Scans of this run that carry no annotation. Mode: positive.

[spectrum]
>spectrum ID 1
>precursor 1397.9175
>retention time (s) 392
#m/z  I(rel) (%)
129.027  2
183.113  2
223.152  3
263.180  2
293.232  1
373.264  1
495.325  2
569.389  2
615.415  1
1113.687  2
1393.945  1
1394.893  2
1395.923  38
1397.918  100

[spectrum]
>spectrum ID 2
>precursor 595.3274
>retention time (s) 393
#m/z  I(rel) (%)
494.263  4
553.280  77
554.281  29
555.286  4
595.327  100

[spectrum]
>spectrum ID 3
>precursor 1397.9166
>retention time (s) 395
#m/z  I(rel) (%)
223.151  1
263.187  1
353.257  1
587.396  1
709.447  1
717.461  1
1393.919  2
1394.902  3
1395.922  25
1397.918  100

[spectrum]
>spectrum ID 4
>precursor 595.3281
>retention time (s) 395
#m/z  I(rel) (%)
123.089  10
157.077  7
161.106  6
185.109  6
379.327  11
411.351  8
412.360  36
494.268  6
553.279  74
554.283  33
592.394  8
592.429  11
593.406  9
595.327  100

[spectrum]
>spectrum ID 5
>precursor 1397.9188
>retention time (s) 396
#m/z  I(rel) (%)
223.152  4
1395.922  100
1397.921  92

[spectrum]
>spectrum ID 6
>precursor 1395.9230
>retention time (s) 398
#m/z  I(rel) (%)
159.095  1
183.114  1
191.121  1
223.154  1
263.187  1
267.221  1
321.230  1
405.298  1
495.325  1
496.334  1
709.447  2
1391.902  1
1393.911  3
1395.923  100

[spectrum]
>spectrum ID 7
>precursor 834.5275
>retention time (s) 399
#m/z  I(rel) (%)
101.028  69
123.052  41
145.074  29
155.082  38
183.116  60
223.151  100
249.169  64
341.238  30
359.248  37
563.372  45
581.378  46
613.411  53
631.417  59
681.459  38

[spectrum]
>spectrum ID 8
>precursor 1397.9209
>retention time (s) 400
#m/z  I(rel) (%)
125.067  1
129.025  1
183.119  2
191.085  1
223.152  2
263.183  4
373.265  1
405.288  1
495.337  1
709.447  1
1393.889  3
1394.916  4
1395.916  29
1397.918  100

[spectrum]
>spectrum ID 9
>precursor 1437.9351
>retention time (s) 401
#m/z  I(rel) (%)
223.150  2
226.939  1
281.172  1
569.379  1
707.437  1
709.453  1
751.452  2
1153.706  1
1365.887  1
1377.881  1
1435.889  1
1437.932  100

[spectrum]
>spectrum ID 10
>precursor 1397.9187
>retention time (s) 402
#m/z  I(rel) (%)
223.150  2
1393.909  6
1394.907  7
1395.920  64
1397.918  100

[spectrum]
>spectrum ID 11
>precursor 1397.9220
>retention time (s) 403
#m/z  I(rel) (%)
1395.921  100
1397.923  58

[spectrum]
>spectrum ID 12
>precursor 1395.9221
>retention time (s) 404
#m/z  I(rel) (%)
709.455  1
1393.902  1
1395.922  100

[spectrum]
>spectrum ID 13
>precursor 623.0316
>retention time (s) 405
#m/z  I(rel) (%)
289.931  4
331.943  9
351.950  7
373.953  4
393.963  16
413.970  10
415.967  11
455.984  16
475.990  16
477.983  28
540.004  78
541.007  10
558.014  25
623.033  100

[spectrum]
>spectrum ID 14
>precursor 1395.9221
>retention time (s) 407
#m/z  I(rel) (%)
155.082  2
223.151  4
263.184  3
264.192  1
267.218  1
578.392  1
610.418  1
628.429  2
629.430  1
646.439  1
696.476  1
709.449  2
1393.907  1
1395.923  100

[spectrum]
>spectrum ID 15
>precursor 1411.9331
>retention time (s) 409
#m/z  I(rel) (%)
495.327  1
714.448  1
714.954  1
717.458  1
1408.927  1
1409.426  1
1409.922  2
1410.428  1
1411.933  100

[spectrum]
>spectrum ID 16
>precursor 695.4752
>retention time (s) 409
#m/z  I(rel) (%)
123.052  40
145.076  34
149.107  40
155.082  56
159.093  39
183.116  76
191.123  42
223.151  99
263.185  100
267.217  76
373.265  35
577.388  33
595.399  31
627.425  30

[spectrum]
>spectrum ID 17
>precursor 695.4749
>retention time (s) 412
#m/z  I(rel) (%)
107.055  31
121.074  36
123.051  60
145.076  42
147.091  31
149.108  47
155.082  63
159.093  34
183.116  71
191.122  47
223.151  82
245.172  32
263.186  100
267.217  71

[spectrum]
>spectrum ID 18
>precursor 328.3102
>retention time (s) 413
#m/z  I(rel) (%)
62.025  7
81.035  13
83.050  13
85.067  18
95.052  11
109.070  8
111.084  4
123.090  4
134.950  7
185.079  4
310.300  100
311.284  76
312.287  8
328.313  10

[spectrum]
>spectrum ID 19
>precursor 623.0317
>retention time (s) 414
#m/z  I(rel) (%)
289.930  5
331.943  8
351.952  5
393.962  15
413.970  10
415.966  10
455.982  16
457.979  5
475.989  16
477.985  29
540.004  83
541.008  8
558.015  24
623.031  100

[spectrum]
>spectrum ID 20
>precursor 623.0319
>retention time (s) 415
#m/z  I(rel) (%)
289.931  6
331.944  11
351.950  8
353.946  5
393.963  20
413.969  13
415.966  13
455.983  15
475.990  19
477.984  33
540.004  89
541.006  10
558.016  25
623.031  100

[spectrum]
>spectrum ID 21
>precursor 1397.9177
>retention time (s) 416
#m/z  I(rel) (%)
129.028  1
183.113  1
223.154  3
245.177  1
267.219  1
333.266  1
373.274  1
613.412  2
703.449  1
717.453  2
1393.901  3
1394.912  5
1395.916  12
1397.915  100

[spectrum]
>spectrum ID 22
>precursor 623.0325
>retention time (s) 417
#m/z  I(rel) (%)
289.932  5
331.943  9
351.949  6
393.964  15
413.970  8
415.965  12
455.983  14
457.979  5
475.989  17
477.984  28
540.004  82
541.006  7
558.017  24
623.032  100

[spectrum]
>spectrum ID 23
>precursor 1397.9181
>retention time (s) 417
#m/z  I(rel) (%)
93.037  1
175.055  1
223.149  1
307.215  1
413.261  1
703.438  1
714.454  1
714.951  1
715.440  1
717.461  1
1393.891  3
1394.893  5
1395.920  11
1397.915  100

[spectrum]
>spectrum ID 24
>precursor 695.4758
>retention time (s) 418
#m/z  I(rel) (%)
107.055  46
109.070  31
123.052  49
135.090  37
145.075  32
155.082  43
163.089  31
173.110  39
183.116  51
223.152  64
227.161  32
263.186  100
267.215  31
373.263  33

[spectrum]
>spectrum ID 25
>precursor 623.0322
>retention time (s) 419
#m/z  I(rel) (%)
289.930  5
331.943  8
351.950  7
353.947  4
393.964  14
413.970  9
415.966  10
455.983  15
475.989  16
477.985  28
540.004  81
541.006  9
558.014  21
623.031  100

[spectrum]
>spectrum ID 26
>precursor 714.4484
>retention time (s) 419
#m/z  I(rel) (%)
183.116  34
263.187  15
267.217  15
279.075  13
351.179  12
369.187  22
373.256  16
401.250  77
405.151  84
406.157  22
572.330  17
572.826  14
683.385  24
714.448  100

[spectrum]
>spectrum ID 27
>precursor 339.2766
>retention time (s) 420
#m/z  I(rel) (%)
98.943  8
112.962  12
130.974  49
148.988  31
166.997  14
187.114  9
196.119  13
205.125  27
299.213  24
300.213  14
317.222  14
318.230  17
336.772  11
339.276  100

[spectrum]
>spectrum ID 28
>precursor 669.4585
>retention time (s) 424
#m/z  I(rel) (%)
97.033  26
123.052  29
129.027  54
129.064  25
135.090  22
149.108  20
155.082  20
161.108  23
183.116  34
193.065  24
223.151  100
245.174  20
251.111  21
263.185  42

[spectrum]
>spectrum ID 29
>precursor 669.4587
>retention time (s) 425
#m/z  I(rel) (%)
97.032  31
123.053  37
129.027  58
129.063  29
145.075  21
147.092  29
149.106  20
183.116  34
223.151  100
251.112  21
263.186  36
339.277  48
351.278  61
352.284  22

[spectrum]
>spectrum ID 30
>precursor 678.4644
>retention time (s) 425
#m/z  I(rel) (%)
97.033  29
123.052  33
129.027  56
129.064  30
135.090  24
147.091  30
149.108  24
161.109  25
183.116  48
223.151  100
245.174  24
251.113  28
263.186  58
267.217  28

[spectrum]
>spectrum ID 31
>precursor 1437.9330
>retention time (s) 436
#m/z  I(rel) (%)
495.325  1
709.454  1
751.466  1
1437.934  100

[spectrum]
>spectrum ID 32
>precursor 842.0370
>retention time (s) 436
#m/z  I(rel) (%)
101.028  97
155.082  48
161.057  38
183.116  76
223.152  100
249.169  81
359.249  33
563.370  49
581.381  39
595.399  36
613.408  66
631.420  81
632.425  34
681.459  62

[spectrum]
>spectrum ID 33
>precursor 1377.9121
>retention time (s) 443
#m/z  I(rel) (%)
267.216  1
691.440  1
709.466  1
1093.677  1
1375.886  1
1377.912  100

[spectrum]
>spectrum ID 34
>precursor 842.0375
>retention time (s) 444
#m/z  I(rel) (%)
96.997  28
101.028  93
155.081  26
161.056  27
161.109  26
183.116  59
223.151  80
249.168  100
563.371  35
581.382  40
613.409  53
631.417  62
632.424  30
681.455  48

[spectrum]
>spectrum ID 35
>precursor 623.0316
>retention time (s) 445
#m/z  I(rel) (%)
331.943  10
393.963  17
413.969  11
415.966  11
455.984  15
475.989  14
477.986  30
535.269  64
536.271  23
540.004  75
541.007  9
558.015  23
621.307  47
623.031  100

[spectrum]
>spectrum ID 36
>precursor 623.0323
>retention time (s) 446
#m/z  I(rel) (%)
331.942  9
393.962  17
413.971  11
415.966  10
455.981  16
475.989  16
477.986  29
535.268  13
540.004  79
541.006  9
558.015  22
621.308  10
621.393  10
623.032  100

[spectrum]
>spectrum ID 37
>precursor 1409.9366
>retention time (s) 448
#m/z  I(rel) (%)
155.082  1
181.099  1
183.117  1
263.184  1
267.215  1
307.219  1
596.182  1
709.457  2
723.464  1
1127.705  1
1405.883  1
1406.899  1
1407.916  1
1409.938  100

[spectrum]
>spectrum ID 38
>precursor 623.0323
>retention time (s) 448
#m/z  I(rel) (%)
331.942  9
351.950  7
353.946  5
393.963  17
413.970  11
415.966  10
455.983  15
475.989  19
477.986  30
535.268  6
540.003  78
541.005  8
558.016  27
623.032  100

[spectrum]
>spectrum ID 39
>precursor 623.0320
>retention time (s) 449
#m/z  I(rel) (%)
331.943  8
351.952  6
353.948  4
393.963  19
413.969  11
415.965  9
455.982  13
475.990  15
477.985  33
540.004  82
541.007  10
558.015  23
559.017  4
623.031  100

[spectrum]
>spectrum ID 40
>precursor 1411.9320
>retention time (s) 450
#m/z  I(rel) (%)
147.092  2
223.154  2
227.162  2
263.185  5
295.215  2
307.213  2
405.257  2
645.476  2
651.446  2
661.427  2
1407.886  4
1408.913  4
1409.938  43
1411.931  100

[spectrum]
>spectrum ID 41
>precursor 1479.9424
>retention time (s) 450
#m/z  I(rel) (%)
495.321  1
751.464  1
752.472  1
1195.701  1
1419.917  1
1420.925  1
1479.943  100

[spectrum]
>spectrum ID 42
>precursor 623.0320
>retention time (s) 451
#m/z  I(rel) (%)
289.932  5
331.944  8
351.952  7
393.962  15
413.971  10
415.967  11
455.983  11
457.978  5
475.990  16
477.985  29
540.004  78
541.007  10
558.015  27
623.031  100

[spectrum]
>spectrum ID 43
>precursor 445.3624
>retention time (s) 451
#m/z  I(rel) (%)
109.071  10
119.055  8
121.073  10
133.074  11
135.088  8
137.104  8
149.106  8
173.075  8
173.108  13
287.189  12
427.354  14
442.353  100
443.353  18
445.364  15

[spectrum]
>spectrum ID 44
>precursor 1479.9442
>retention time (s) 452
#m/z  I(rel) (%)
495.327  1
751.462  1
752.471  1
1195.708  1
1419.928  1
1479.944  100

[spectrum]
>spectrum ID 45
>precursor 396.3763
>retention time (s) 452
#m/z  I(rel) (%)
86.062  3
97.069  4
294.303  6
336.352  100
337.356  24
338.360  3
378.363  4

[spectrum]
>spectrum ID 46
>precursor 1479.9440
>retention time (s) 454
#m/z  I(rel) (%)
495.325  1
751.463  2
752.464  1
1195.707  1
1419.919  1
1420.922  1
1479.943  100

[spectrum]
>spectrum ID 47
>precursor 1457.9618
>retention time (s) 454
#m/z  I(rel) (%)
123.052  32
129.027  84
189.055  48
223.150  96
263.186  100
267.217  66
307.216  48
373.263  40
405.292  48
629.405  44
661.432  61
1453.958  38
1454.961  46
1455.950  28

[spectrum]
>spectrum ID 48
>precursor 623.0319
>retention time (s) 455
#m/z  I(rel) (%)
289.929  5
331.943  8
351.951  6
393.963  16
413.972  10
415.965  11
455.981  16
457.979  6
475.989  19
477.984  29
540.004  80
541.006  7
558.015  25
623.032  100

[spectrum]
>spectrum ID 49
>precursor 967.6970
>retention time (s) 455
#m/z  I(rel) (%)
548.308  1
967.697  100

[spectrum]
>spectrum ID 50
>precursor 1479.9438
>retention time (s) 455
#m/z  I(rel) (%)
175.095  1
223.153  1
314.088  1
691.439  1
751.456  2
752.460  1
1023.564  1
1195.692  1
1196.704  1
1420.915  1
1421.921  1
1477.910  1
1479.942  100

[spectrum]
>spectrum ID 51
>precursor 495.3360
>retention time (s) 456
#m/z  I(rel) (%)
115.080  1
119.057  1
173.130  1
492.329  1
492.414  1
492.447  1
493.306  1
493.371  1
493.396  1
493.430  1
495.336  100

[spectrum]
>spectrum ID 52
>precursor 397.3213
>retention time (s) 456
#m/z  I(rel) (%)
86.063  5
294.304  5
336.352  100
337.355  30
338.358  4
378.366  7
397.320  11

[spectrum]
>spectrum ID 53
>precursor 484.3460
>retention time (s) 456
#m/z  I(rel) (%)
83.052  33
111.088  22
115.083  43
117.061  48
137.106  29
173.132  100
187.066  22
236.225  23
446.409  22
466.416  41
467.347  38
468.339  32
481.351  41
482.391  44

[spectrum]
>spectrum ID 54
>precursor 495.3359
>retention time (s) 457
#m/z  I(rel) (%)
83.053  1
95.054  1
119.055  1
184.050  1
187.064  1
229.174  1
285.169  1
475.391  1
477.400  1
480.392  1
492.832  1
493.310  1
493.358  2
495.336  100

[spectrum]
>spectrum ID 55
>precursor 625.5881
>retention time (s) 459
#m/z  I(rel) (%)
307.299  14
308.283  43
309.286  10
325.310  30
326.313  5
475.988  5
477.986  8
540.003  15
558.016  6
589.565  17
590.568  6
622.029  100
623.031  41
624.032  7

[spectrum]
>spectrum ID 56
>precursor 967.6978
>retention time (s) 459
#m/z  I(rel) (%)
359.020  1
374.240  1
393.321  1
495.409  1
501.337  3
530.287  1
548.310  1
562.319  1
601.347  3
602.363  1
963.691  1
964.737  1
965.681  5
967.697  100

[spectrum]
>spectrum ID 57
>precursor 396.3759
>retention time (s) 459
#m/z  I(rel) (%)
95.055  15
105.039  12
131.059  9
135.090  9
143.058  11
145.077  16
159.093  16
161.109  10
173.110  15
199.129  13
336.352  100
337.352  16
338.362  10
394.323  21

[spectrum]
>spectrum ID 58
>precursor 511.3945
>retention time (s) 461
#m/z  I(rel) (%)
109.071  3
135.089  3
165.066  2
194.957  2
256.248  3
283.251  2
393.321  2
469.361  2
496.402  2
508.431  15
509.344  4
509.381  4
509.430  12
511.394  100

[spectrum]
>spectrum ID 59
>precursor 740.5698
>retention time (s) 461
#m/z  I(rel) (%)
243.193  26
260.222  100
264.252  22
299.049  22
393.323  31
542.489  21
560.501  27
597.411  29
737.510  76
737.562  76
738.497  33
738.571  51
738.641  28
740.578  24

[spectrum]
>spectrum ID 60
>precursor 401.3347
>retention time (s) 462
#m/z  I(rel) (%)
81.035  21
109.070  20
145.077  18
147.089  17
149.072  16
157.077  26
159.093  51
161.110  25
175.090  35
213.144  27
365.315  20
381.339  16
383.326  33
401.336  100

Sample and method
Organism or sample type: Rivulariaceae (cyanobacteria)
Acquired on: maXis
Preparation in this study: Cyanobacteria extracts and SPE fractions; UltiMate 3000 UPLC, Kinetex 1.7 um C18 column (50x2.1 mm), maXis Impact HD Q-TOF, ESI.
Method: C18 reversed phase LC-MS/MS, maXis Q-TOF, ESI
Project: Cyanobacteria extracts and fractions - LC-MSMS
